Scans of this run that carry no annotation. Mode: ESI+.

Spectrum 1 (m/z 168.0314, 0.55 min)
84.9581:147  87.0428:46  89.0587:159  125.9842:41
133.0794:43  151.0965:999  168.0298:83

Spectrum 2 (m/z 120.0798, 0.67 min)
93.0687:32  96.9938:40  103.0521:189  120.0801:999

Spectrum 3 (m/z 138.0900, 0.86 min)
90.9475:68  99.9479:133  120.0796:91  121.0743:114
126.9727:120  138.0902:999

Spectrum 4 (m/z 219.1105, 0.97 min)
125.0546:89  185.0515:177  194.2277:157  194.9453:95
200.1453:65  202.1054:55  217.1019:999  219.1068:136

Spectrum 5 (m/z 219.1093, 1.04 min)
84.9601:252  89.0622:222  174.0893:185  174.8972:215
175.0353:170  199.9779:229  201.0898:237  201.9896:222
217.1033:843  219.1080:999

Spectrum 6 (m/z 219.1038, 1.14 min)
128.1204:179  130.0482:200  134.9590:164  158.0852:123
172.9508:123  173.0398:185  217.0071:128  217.1040:707
219.1063:999

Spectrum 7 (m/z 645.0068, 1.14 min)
265.9815:266  324.9532:252  326.7479:244  341.8558:244
431.0239:200  486.9989:259  529.4224:207  593.7955:237
603.0220:244  645.0117:999

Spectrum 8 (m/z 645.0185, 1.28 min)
288.9770:724  382.9338:774  456.0002:799  539.9850:799
558.1942:649  585.1772:649  607.9321:649  614.1870:649
620.8656:824  645.0141:999

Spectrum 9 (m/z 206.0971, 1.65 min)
118.0640:157  131.0669:55  132.0840:117  143.0743:57
144.0792:133  146.0591:368  147.0679:59  159.0920:111
160.0990:70  188.0699:999

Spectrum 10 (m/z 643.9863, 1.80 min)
125.0318:581  161.1996:799  262.0071:581  273.0384:527
371.9659:545  397.8747:545  421.0847:817  602.0142:690
641.0168:999  641.5150:690

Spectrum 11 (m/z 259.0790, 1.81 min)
114.1305:280  146.0973:250  147.0772:235  170.9636:250
180.0995:235  182.0412:212  200.1069:235  235.9609:310
241.1400:227  259.0763:999

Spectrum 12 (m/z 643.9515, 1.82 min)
418.0211:550  423.0573:632  454.2258:571  481.8614:877
555.8444:571  602.0305:999  608.1827:693  630.7388:632
641.2999:591  641.4973:918

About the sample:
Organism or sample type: Homo sapiens
Mass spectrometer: maXis
Study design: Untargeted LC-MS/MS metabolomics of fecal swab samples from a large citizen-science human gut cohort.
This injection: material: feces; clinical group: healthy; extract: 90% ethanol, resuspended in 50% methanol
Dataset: AmericanGut3K dataset
